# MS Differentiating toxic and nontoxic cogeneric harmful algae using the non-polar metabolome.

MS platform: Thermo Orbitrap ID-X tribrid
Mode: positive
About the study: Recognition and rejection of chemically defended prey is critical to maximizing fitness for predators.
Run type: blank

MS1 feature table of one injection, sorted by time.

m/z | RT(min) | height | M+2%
814.619 | 2.22 | 6.0e4 | -
462.343 | 2.22 | 5.8e4 | -
422.348 | 2.23 | 4.6e5 | -
704.507 | 2.23 | 2.5e5 | -
752.545 | 2.23 | 1.8e5 | -
355.368 | 2.23 | 1.7e5 | -
731.033 | 2.23 | 1.5e5 | -
492.426 | 2.23 | 1.4e5 | -
405.321 | 2.23 | 1.3e5 | -
748.557 | 2.23 | 1.2e5 | -
428.373 | 2.23 | 1.2e5 | -
598.489 | 2.23 | 1.1e5 | -
566.514 | 2.23 | 9.5e4 | -
608.525 | 2.23 | 6.4e4 | -
638.535 | 2.23 | 5.8e4 | -
709.464 | 2.23 | 5.0e4 | -
411.431 | 2.24 | 4.5e5 | -
344.316 | 2.24 | 3.2e5 | -
527.435 | 2.24 | 2.9e5 | -
693.513 | 2.24 | 2.5e5 | -
400.379 | 2.24 | 1.9e5 | -
526.483 | 2.24 | 1.8e5 | -
255.232 | 2.24 | 1.4e5 | -
554.463 | 2.24 | 1.2e5 | -
522.415 | 2.24 | 9.6e4 | -
540.499 | 2.24 | 7.7e4 | -
524.467 | 2.24 | 6.8e4 | -
1239.895 | 2.24 | 6.0e4 | -
383.277 | 2.24 | 2.6e5 | -
1163.670 | 2.24 | 2.2e5 | -
660.481 | 2.24 | 2.1e5 | -
406.353 | 2.24 | 2.0e5 | -
510.436 | 2.24 | 2.0e5 | -
484.436 | 2.24 | 1.8e5 | -
378.321 | 2.24 | 1.4e5 | -
779.520 | 2.24 | 1.3e5 | -
688.513 | 2.24 | 8.2e4 | -
801.533 | 2.24 | 7.6e4 | -
315.253 | 2.24 | 7.5e4 | -
704.531 | 2.24 | 7.5e4 | -
738.537 | 2.24 | 7.5e4 | -
735.494 | 2.25 | 4.5e5 | -
713.480 | 2.25 | 4.2e5 | -
757.507 | 2.25 | 2.3e5 | -
537.149 | 2.25 | 2.2e5 | -
1158.715 | 2.25 | 2.1e5 | -
712.521 | 2.25 | 1.8e5 | -
372.101 | 2.25 | 1.6e5 | -
559.131 | 2.25 | 1.6e5 | -
448.327 | 2.25 | 1.4e5 | -
480.368 | 2.25 | 1.4e5 | -
657.484 | 2.25 | 1.3e5 | -
756.547 | 2.25 | 1.2e5 | -
781.565 | 2.25 | 1.2e5 | -
581.187 | 2.25 | 1.2e5 | -
1427.034 | 2.25 | 9.1e4 | -
696.998 | 2.25 | 8.1e4 | -
443.334 | 2.25 | 7.9e4 | -
427.408 | 2.25 | 7.6e4 | -
580.530 | 2.25 | 7.1e4 | -
936.683 | 2.25 | 7.1e4 | -
355.070 | 2.25 | 6.3e4 | -
904.693 | 2.25 | 6.1e4 | -
390.313 | 2.26 | 3.0e5 | 27
466.410 | 2.26 | 2.3e5 | -
759.552 | 2.26 | 1.8e5 | -
383.363 | 2.26 | 1.2e5 | -
892.657 | 2.26 | 1.1e5 | -
412.295 | 2.26 | 1.1e5 | -
616.455 | 2.26 | 8.9e4 | -
616.914 | 2.26 | 8.5e4 | -
492.324 | 2.26 | 8.1e4 | -
519.139 | 2.26 | 6.2e4 | -
704.493 | 2.26 | 5.0e4 | -
1429.049 | 2.27 | 5.2e5 | 40
722.534 | 2.27 | 2.9e5 | -
403.353 | 2.27 | 2.1e5 | -
435.371 | 2.27 | 1.9e5 | -
848.630 | 2.27 | 1.8e5 | -
594.901 | 2.27 | 1.8e5 | -
444.405 | 2.27 | 1.1e5 | -
644.486 | 2.27 | 8.4e4 | -
478.308 | 2.27 | 8.4e4 | -
454.425 | 2.27 | 6.4e4 | -
726.019 | 2.27 | 6.2e4 | -
819.103 | 2.27 | 5.1e4 | -
437.368 | 2.27 | 5.0e4 | -
804.604 | 2.28 | 3.2e5 | -
572.888 | 2.28 | 3.0e5 | -
668.494 | 2.28 | 2.4e5 | -
810.586 | 2.28 | 1.4e5 | -
377.326 | 2.28 | 1.1e5 | -
399.308 | 2.28 | 1.0e5 | -
687.007 | 2.28 | 9.1e4 | -
713.524 | 2.28 | 8.7e4 | -
600.460 | 2.28 | 8.6e4 | -
536.431 | 2.28 | 8.0e4 | -
385.379 | 2.28 | 7.7e4 | -
395.356 | 2.28 | 7.4e4 | -
665.411 | 2.28 | 7.1e4 | -
638.928 | 2.28 | 6.4e4 | -
916.552 | 2.28 | 6.2e4 | -
760.578 | 2.29 | 4.1e5 | -
550.875 | 2.29 | 3.7e5 | -
582.539 | 2.29 | 3.3e5 | -
751.555 | 2.29 | 2.5e5 | -
455.457 | 2.29 | 2.1e5 | -
301.141 | 2.29 | 1.5e5 | -
555.402 | 2.29 | 1.3e5 | -
1188.796 | 2.29 | 1.1e5 | -
661.457 | 2.29 | 9.4e4 | -
599.372 | 2.29 | 9.3e4 | -
430.914 | 2.29 | 9.0e4 | -
445.400 | 2.29 | 8.8e4 | -
642.507 | 2.29 | 8.5e4 | -
683.470 | 2.29 | 8.1e4 | -
205.086 | 2.29 | 6.4e4 | -
782.563 | 2.29 | 5.3e4 | -
1487.091 | 2.30 | 5.0e5 | 44
529.400 | 2.30 | 3.6e5 | -
624.468 | 2.30 | 3.4e5 | -
407.436 | 2.30 | 3.4e5 | -
576.332 | 2.30 | 2.5e5 | -
531.274 | 2.30 | 2.4e5 | -
502.389 | 2.30 | 2.1e5 | -
618.379 | 2.30 | 1.6e5 | -
442.445 | 2.30 | 1.3e5 | -
617.430 | 2.30 | 1.3e5 | -
716.028 | 2.30 | 1.2e5 | -
355.282 | 2.30 | 1.2e5 | -
284.295 | 2.30 | 1.1e5 | -
333.300 | 2.30 | 1.0e5 | -
1232.822 | 2.30 | 9.8e4 | -
596.525 | 2.30 | 9.6e4 | -
639.444 | 2.30 | 9.0e4 | -
610.541 | 2.30 | 8.6e4 | -
496.472 | 2.30 | 8.5e4 | -
962.735 | 2.30 | 8.4e4 | -
555.345 | 2.30 | 7.3e4 | -
1048.632 | 2.30 | 5.0e4 | -
716.552 | 2.31 | 5.1e5 | 12
1100.743 | 2.31 | 2.9e5 | -
788.573 | 2.31 | 2.5e5 | -
353.389 | 2.31 | 2.1e5 | -
1144.769 | 2.31 | 1.9e5 | -
508.472 | 2.31 | 1.1e5 | -
650.484 | 2.31 | 1.1e5 | -
394.416 | 2.31 | 9.3e4 | -
694.510 | 2.31 | 9.1e4 | -
684.625 | 2.31 | 8.8e4 | -
715.526 | 2.31 | 8.6e4 | -
423.431 | 2.31 | 8.6e4 | -
840.109 | 2.31 | 8.1e4 | -
216.923 | 2.31 | 8.1e4 | -
1084.748 | 2.31 | 7.7e4 | -
370.332 | 2.31 | 7.5e4 | -
483.446 | 2.31 | 7.0e4 | -
457.292 | 2.31 | 6.9e4 | -
543.416 | 2.31 | 6.4e4 | -
302.144 | 2.31 | 5.3e4 | -
632.395 | 2.31 | 5.1e4 | -
387.311 | 2.32 | 3.8e5 | -
450.379 | 2.32 | 2.1e5 | -
817.594 | 2.32 | 1.9e5 | -
847.117 | 2.32 | 1.5e5 | -
1061.672 | 2.32 | 1.3e5 | -
606.458 | 2.32 | 1.3e5 | -
595.417 | 2.32 | 1.3e5 | -
551.391 | 2.32 | 1.2e5 | -
573.404 | 2.32 | 1.0e5 | -
1105.699 | 2.32 | 6.9e4 | -
533.358 | 2.32 | 6.7e4 | -
562.431 | 2.32 | 6.6e4 | -
556.434 | 2.32 | 6.4e4 | -
526.446 | 2.32 | 6.1e4 | -
425.287 | 2.32 | 6.0e4 | -
438.394 | 2.32 | 5.2e4 | -
404.356 | 2.32 | 5.0e4 | -
422.348 | 2.33 | 3.6e5 | -
1545.133 | 2.33 | 3.6e5 | 38
1056.717 | 2.33 | 2.9e5 | -
487.447 | 2.33 | 2.4e5 | -
478.389 | 2.33 | 2.4e5 | -
1017.646 | 2.33 | 2.2e5 | -
441.424 | 2.33 | 1.7e5 | -
890.641 | 2.33 | 1.3e5 | -
405.321 | 2.33 | 1.3e5 | -
934.667 | 2.33 | 1.1e5 | -
1004.605 | 2.33 | 9.1e4 | -
995.602 | 2.33 | 8.9e4 | -
529.378 | 2.33 | 8.3e4 | -
522.488 | 2.33 | 8.1e4 | -
960.579 | 2.33 | 7.9e4 | -
480.426 | 2.33 | 7.9e4 | -
564.462 | 2.33 | 7.6e4 | -
220.935 | 2.33 | 5.1e4 | -
973.620 | 2.34 | 2.2e5 | -
809.597 | 2.34 | 2.0e5 | -
780.576 | 2.34 | 1.8e5 | -
580.442 | 2.34 | 1.6e5 | -
